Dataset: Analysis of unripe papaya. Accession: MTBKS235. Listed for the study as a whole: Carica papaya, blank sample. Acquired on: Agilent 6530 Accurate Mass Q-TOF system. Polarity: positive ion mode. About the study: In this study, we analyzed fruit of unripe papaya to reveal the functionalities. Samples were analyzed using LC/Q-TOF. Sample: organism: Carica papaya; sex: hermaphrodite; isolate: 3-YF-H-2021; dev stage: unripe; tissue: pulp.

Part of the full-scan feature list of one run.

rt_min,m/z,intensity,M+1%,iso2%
1.95,312.132,4.3e3,-,-
1.95,298.110,4.4e3,-,-
1.95,102.055,4.2e3,-,-
1.96,291.118,8.0e4,-,-
1.96,273.104,4.1e4,19,-
1.96,274.101,8.7e3,-,-
1.96,261.095,5.7e3,-,-
1.96,239.093,4.6e3,-,-
1.96,252.107,4.5e4,12,4
1.96,149.065,6.6e3,-,-
1.96,231.099,4.3e3,-,-
1.97,234.097,3.5e4,14,-
1.97,218.064,6.3e3,-,-
1.97,256.088,4.7e3,-,-
1.97,475.175,9.1e4,-,-
1.97,265.103,2.9e4,-,-
1.97,283.117,8.8e3,-,-
1.97,246.095,6.2e3,-,-
1.97,228.086,4.7e3,-,-
1.97,194.075,4.4e3,-,-
1.97,266.123,2.0e6,12,3
1.97,248.112,2.6e5,11,-
1.97,418.153,6.5e3,22,9
1.97,428.173,6.0e3,28,-
1.98,310.121,2.4e5,15,-
1.98,476.166,4.9e4,20,6
1.98,225.086,7.1e3,-,-
1.98,432.168,5.5e3,18,-
1.98,561.041,4.6e3,29,23
1.98,448.165,3.9e3,-,-
1.98,148.061,1.0e5,-,-
1.98,282.116,6.6e4,-,-
1.98,264.106,2.0e4,-,-
1.98,293.110,6.2e3,-,-
1.99,230.101,1.4e4,-,-
1.99,328.106,5.9e3,-,-
1.99,128.066,5.1e3,-,-
1.99,269.123,4.7e3,-,-
1.99,247.089,1.0e4,-,-
1.99,383.079,9.9e3,-,-
2.00,446.183,7.5e3,23,-
2.00,637.225,6.3e3,-,-
2.00,638.216,5.0e3,-,-
2.00,284.079,4.3e3,-,-
2.00,292.105,4.0e4,-,-
2.00,490.174,2.9e4,20,6
2.00,312.123,6.2e3,-,-
2.00,381.077,9.3e4,15,-
2.00,144.064,5.0e3,-,-
2.00,457.164,4.7e3,-,-
2.01,261.037,1.2e4,-,-
2.01,129.064,4.8e3,-,-
2.02,219.025,3.5e4,-,-
2.02,342.137,1.3e4,-,-
2.02,97.028,1.2e4,-,-
2.02,362.148,6.7e3,-,-
2.02,365.103,6.5e3,-,-
2.02,704.209,6.0e3,59,-
2.02,400.143,5.6e3,20,-
2.02,109.028,4.9e3,-,-
2.02,504.188,4.4e3,-,-
2.02,606.190,4.1e3,61,-
2.02,236.111,5.7e4,12,-
2.02,163.059,3.1e4,-,-
2.02,522.199,2.1e4,23,8
2.02,204.085,2.0e4,-,-
2.02,271.079,1.4e4,-,-
2.02,543.129,1.3e4,23,20
2.02,99.044,1.2e4,-,-
2.02,696.220,9.6e3,71,-
2.02,533.152,7.1e3,40,-
2.02,115.039,6.6e3,-,-
2.02,128.041,6.4e3,-,-
2.02,541.138,6.3e3,33,-
2.02,360.148,1.5e5,-,-
2.02,218.099,9.7e3,-,-
2.02,280.109,7.2e3,-,-
2.02,229.072,5.8e3,-,-
2.02,241.073,5.5e3,-,-
2.03,198.096,3.6e4,-,-
2.03,177.061,2.0e4,-,-
2.03,69.034,1.6e4,-,-
2.03,525.162,1.3e4,53,-
2.03,205.105,4.4e3,-,-
2.03,697.222,4.3e3,48,-
2.03,325.110,7.1e4,16,4
2.03,289.089,3.0e4,-,-
2.03,343.122,1.6e4,18,6
2.03,128.045,7.3e3,-,-
2.03,362.095,6.7e3,-,-
2.04,127.038,9.3e4,-,-
2.04,145.049,5.8e4,7,-
2.04,361.151,2.0e4,-,-
2.04,354.607,5.9e3,-,-
2.04,168.064,5.5e3,-,-
2.04,712.194,4.4e3,39,-
2.04,519.174,4.1e3,-,-
2.04,290.087,8.8e3,-,-
2.04,160.095,8.3e3,-,-
2.04,200.047,6.3e3,-,-
2.04,61.040,5.1e3,-,-
2.04,138.054,4.0e5,7,1
2.04,805.177,7.6e3,-,-
2.04,203.052,7.3e3,-,-
2.04,186.074,6.7e3,-,-
2.04,439.152,4.0e3,28,-
2.05,180.085,6.4e4,9,-
2.05,85.028,3.7e4,6,-
2.05,370.082,4.3e3,31,-
2.05,355.107,4.8e3,-,-
2.05,367.166,4.2e3,-,-
2.06,116.070,1.2e5,8,-
2.06,307.102,8.8e3,-,-
2.06,837.126,4.0e3,31,-
2.06,177.106,7.8e3,-,-
2.06,323.141,5.5e3,-,-
2.07,70.065,2.4e4,-,-
2.07,354.106,1.4e4,-,-
2.07,348.068,7.4e3,-,-
2.07,274.083,6.1e3,-,-
2.07,283.113,6.2e3,-,-
2.07,338.161,9.4e4,18,-
2.07,260.108,1.3e4,-,-
2.08,253.116,1.5e4,-,-
2.08,273.083,2.3e4,-,-
2.08,192.054,2.0e4,26,-
2.08,281.069,8.5e3,-,-
2.09,175.106,7.2e5,8,1
2.09,337.158,6.2e5,-,-
2.09,278.121,5.5e4,-,-
2.09,301.137,9.2e3,-,-
2.09,273.581,7.1e3,-,-
2.09,463.065,5.8e3,-,-
2.09,112.075,2.3e4,9,-
2.09,282.586,7.3e3,21,-
2.09,134.072,7.3e3,-,-
2.09,129.101,8.3e3,-,-
2.09,193.055,4.7e3,-,-
2.10,114.090,6.2e3,-,-
2.10,319.148,6.6e4,16,4
2.10,282.088,2.2e4,-,-
2.10,294.171,9.9e3,-,-
2.10,349.204,5.1e3,23,-
2.10,415.051,4.1e3,-,-
2.11,131.117,2.8e4,9,-
2.11,297.133,1.0e4,25,-
2.11,205.084,4.6e3,-,-
2.11,414.044,4.1e3,-,-
2.11,425.170,4.1e3,20,-
2.12,293.168,7.0e4,-,-
2.12,290.079,1.2e4,-,-
2.12,183.049,9.9e3,-,-
2.12,200.043,1.1e4,-,-
2.13,296.130,7.2e4,-,-
2.14,481.072,8.6e3,-,-
2.15,256.081,4.4e3,-,-
2.16,193.063,4.8e3,-,-
2.17,307.147,1.9e4,17,-
2.17,150.077,9.8e3,14,-
2.17,273.087,5.9e3,-,-
2.17,272.110,4.8e3,-,-
2.19,174.075,1.7e4,-,-
2.19,178.105,4.0e3,-,-
2.19,242.086,5.4e3,-,-
2.22,141.957,5.1e3,-,-
2.22,301.011,4.3e3,-,-
2.23,368.152,1.1e4,23,-
2.26,282.141,1.4e4,-,-
2.27,262.127,1.8e5,13,3
2.27,410.163,1.3e4,21,12
2.27,177.036,1.1e4,-,-
2.27,244.117,8.4e3,16,-
2.28,280.137,6.3e5,12,-
2.28,216.121,2.2e4,17,-
2.28,388.107,2.2e4,19,-
2.28,469.133,1.1e4,-,-
2.28,176.093,6.9e3,-,-
2.28,294.119,5.3e3,-,-
2.28,234.130,5.2e3,-,-
2.28,379.105,4.8e3,-,-
2.28,118.086,1.3e5,6,-
2.28,72.081,4.6e4,6,-
2.28,307.083,1.7e4,26,-
2.28,250.126,1.3e4,14,-
2.28,119.088,7.9e3,-,-
2.28,189.121,5.6e3,-,-
2.28,613.156,4.6e3,-,-
2.28,775.207,4.3e3,31,-
2.29,256.124,2.8e4,15,5
2.29,130.089,1.1e4,-,-
2.29,242.136,1.1e4,-,-
2.29,218.135,6.1e3,-,-
2.29,240.072,5.6e3,-,-
2.29,446.145,4.6e3,28,-
2.29,232.116,4.4e3,-,-
2.29,308.088,3.3e4,-,-
2.29,314.091,1.6e4,-,-
2.29,238.076,8.2e3,-,-
2.29,388.609,7.5e3,-,-
2.29,200.126,7.1e3,-,-
2.29,146.091,5.6e3,-,-
2.29,219.096,4.9e3,-,-
2.29,377.151,4.9e3,-,-
2.29,471.140,4.1e3,-,-
2.29,470.143,1.6e4,-,-
2.29,307.582,5.2e3,-,-
2.29,351.172,4.9e3,-,-
2.29,306.995,4.2e3,-,-
2.29,469.632,4.2e3,21,-
2.30,274.090,8.3e4,14,-
2.30,337.059,1.1e4,-,-
2.31,369.009,6.7e3,19,-
2.31,409.179,6.6e3,-,-
2.31,291.018,1.9e4,24,33
2.31,321.962,8.7e3,-,-
2.31,229.973,7.5e3,-,-
2.32,226.142,6.5e4,14,-
2.32,322.967,5.0e3,-,-
2.32,338.157,4.0e3,26,-
2.32,206.065,1.8e4,-,-
2.32,330.057,5.9e3,-,-
2.33,177.030,4.8e3,-,-
2.33,267.123,4.0e3,-,-
2.34,309.126,2.0e4,-,-
2.36,169.034,4.3e3,-,-
2.37,277.104,6.4e3,-,-
2.37,248.114,4.8e3,-,-
2.37,309.130,2.0e4,-,-
2.38,229.976,6.9e3,-,-
2.38,256.097,5.1e3,-,-
2.40,295.111,2.3e4,-,-
2.40,172.975,4.7e3,-,-
2.41,309.127,1.6e4,-,-
2.41,310.122,4.1e3,-,-
2.42,291.018,1.5e4,-,-
2.44,293.013,5.4e3,-,-
2.45,251.069,6.9e3,-,-
2.45,369.013,4.8e3,-,-
2.45,306.997,4.3e3,-,-
2.46,177.026,4.3e3,-,-
2.46,322.969,4.5e3,-,-
2.46,198.024,4.2e3,-,-
2.47,337.059,8.3e3,-,-
2.47,281.140,6.3e3,-,-
2.48,321.961,4.0e3,-,-
2.48,229.973,8.7e3,-,-
2.49,369.009,5.1e3,-,-
2.53,256.104,4.7e3,-,-
2.55,127.069,7.4e3,-,-
2.56,203.001,4.3e3,-,-
2.67,226.145,1.0e4,-,-
2.68,123.054,8.2e3,-,-
2.69,127.071,7.1e3,-,-
2.72,308.088,1.3e4,-,-
2.76,274.090,3.8e4,-,-
2.77,275.093,5.4e3,-,-
2.80,307.081,5.2e3,-,-
2.80,344.132,6.8e3,15,-
2.83,307.086,4.0e3,-,-
2.84,158.965,5.6e3,-,-
2.84,470.141,4.5e3,-,-
2.88,198.096,5.0e3,-,-
2.91,388.109,8.7e3,19,-
2.92,469.138,4.4e3,51,-
2.93,469.132,4.4e3,51,-
2.94,226.143,8.4e4,15,3
2.95,314.092,9.3e3,18,-
2.95,210.060,7.9e3,-,-
2.95,229.153,5.2e3,-,-
2.96,182.080,6.2e4,12,-
2.96,130.049,5.6e4,7,-
2.96,344.132,3.7e4,19,4
2.96,165.053,1.2e4,-,-
2.96,326.121,7.8e3,19,-
2.96,241.152,7.7e3,-,-
2.96,446.148,6.2e3,29,-
2.96,129.018,6.1e3,-,-
2.96,294.153,5.3e5,13,2
2.96,202.142,1.2e5,12,-
2.96,136.074,9.9e3,12,-
2.96,288.062,7.5e3,-,-
2.96,176.090,7.1e3,-,-
2.96,450.116,5.6e3,30,-
2.96,284.097,5.4e3,21,-
2.97,276.143,1.4e5,13,3
2.97,230.134,1.0e4,-,-
2.97,322.104,4.0e3,26,-
2.97,184.131,4.0e3,-,-
2.97,132.101,1.9e5,7,1
2.97,86.096,4.5e4,7,-
2.97,258.133,5.4e3,-,-
3.04,229.158,1.3e4,-,-
3.05,228.158,9.2e4,16,-
3.11,145.049,7.8e3,-,-
3.11,127.030,5.2e3,-,-
3.13,127.071,5.9e3,-,-
3.20,132.101,1.6e5,7,1
3.20,86.097,3.4e4,-,-
3.27,228.158,3.0e4,16,-
3.29,151.034,4.3e3,-,-
3.29,184.059,5.9e3,20,-
3.35,127.031,4.6e3,-,-
3.37,127.027,4.8e3,-,-
3.43,158.967,4.7e3,13,-
3.79,141.958,1.1e4,-,-
3.79,270.133,8.9e3,-,-
3.87,151.036,4.6e3,-,-
4.38,127.027,6.0e3,-,-
4.46,127.026,5.2e3,-,-
4.50,145.049,4.5e3,-,-
4.61,127.028,5.3e3,-,-
4.68,328.138,1.5e4,21,-
4.76,115.039,4.8e3,-,-
4.86,272.187,6.2e3,-,-
4.91,272.184,7.2e3,-,-
4.96,272.187,6.5e3,-,-
5.05,272.185,5.4e3,18,-
5.19,328.136,8.1e3,-,-
5.23,328.139,8.0e3,-,-
5.34,328.139,6.7e3,-,-
5.41,120.081,1.6e4,12,-
5.41,166.086,4.7e4,11,-
5.95,125.986,4.0e3,-,-
5.98,141.958,1.1e4,9,-
6.06,158.964,6.8e3,-,-
6.43,220.117,4.4e3,-,-
6.74,127.025,6.2e3,-,-
6.95,151.035,6.0e3,-,-
6.99,110.009,1.0e4,-,-
7.52,922.010,5.9e4,21,4
7.56,158.963,5.6e3,-,-
8.41,151.034,6.1e3,-,-
8.68,84.960,4.0e3,-,-
9.02,158.964,6.9e3,-,-
9.10,158.964,6.4e3,-,-
9.19,168.047,3.4e4,-,-
9.22,330.099,9.4e3,-,-
9.23,432.024,7.0e3,-,-
9.24,169.050,4.3e3,-,-
9.30,432.025,5.9e3,34,-
9.34,330.098,5.0e3,-,-
9.56,158.964,6.5e3,-,-
10.38,127.024,7.0e3,-,-
10.77,141.958,1.3e4,-,-
10.96,922.010,6.0e4,21,3
10.96,121.051,6.5e3,-,-
11.03,922.010,2.7e4,18,-
11.03,121.051,4.2e3,-,-
11.15,168.050,4.2e3,-,-
11.19,97.968,4.2e3,-,-
11.46,158.964,7.4e3,-,-
11.50,922.010,2.1e4,22,4
11.57,127.024,7.1e3,-,-
11.59,151.034,6.7e3,-,-
11.60,168.050,4.2e3,-,-
11.88,110.008,1.2e4,-,-
12.22,125.985,4.1e3,-,-
12.67,127.071,8.4e3,-,-
13.59,298.094,4.3e4,-,-
13.61,299.097,7.0e3,-,-
13.61,136.061,4.0e3,-,-
13.75,188.069,9.3e3,-,-
13.75,205.095,1.6e4,-,-
13.84,274.199,4.2e3,19,-
14.28,418.240,3.6e4,23,5
14.86,412.277,5.6e3,27,-
15.16,130.158,2.0e4,11,-
15.32,272.183,1.3e4,-,-
15.45,666.291,5.9e3,38,9
15.79,238.178,8.6e3,-,-
15.80,256.189,9.6e5,15,2
16.01,158.964,4.0e3,-,-
16.09,257.196,8.8e3,-,-
16.11,388.255,6.1e3,-,-
16.52,432.277,6.8e3,-,-
16.52,136.074,6.7e3,14,-
16.52,151.035,5.1e3,-,-
16.59,256.192,8.1e3,-,-
16.77,256.189,4.3e3,-,-
16.87,476.307,5.4e3,29,-
17.08,258.204,8.3e3,19,-
17.35,247.186,6.8e3,31,-
17.45,238.181,1.1e4,42,-
17.46,475.353,6.0e3,32,-
17.66,922.010,9.8e4,21,3
17.66,121.051,1.4e4,-,-
17.83,141.957,5.4e3,-,-
17.99,374.142,2.7e4,19,4
18.24,270.204,9.1e3,22,-
18.25,183.184,1.2e4,-,-
18.50,354.174,7.6e3,16,4
18.61,399.136,9.6e3,22,-
18.90,182.189,8.6e3,-,-
19.01,403.256,4.0e3,32,-
19.24,149.044,4.9e3,-,-
19.24,151.034,5.1e3,-,-
19.60,180.158,5.9e3,-,-
19.60,101.096,4.9e3,-,-
19.62,89.059,9.5e3,-,-
19.62,163.132,1.0e5,9,-
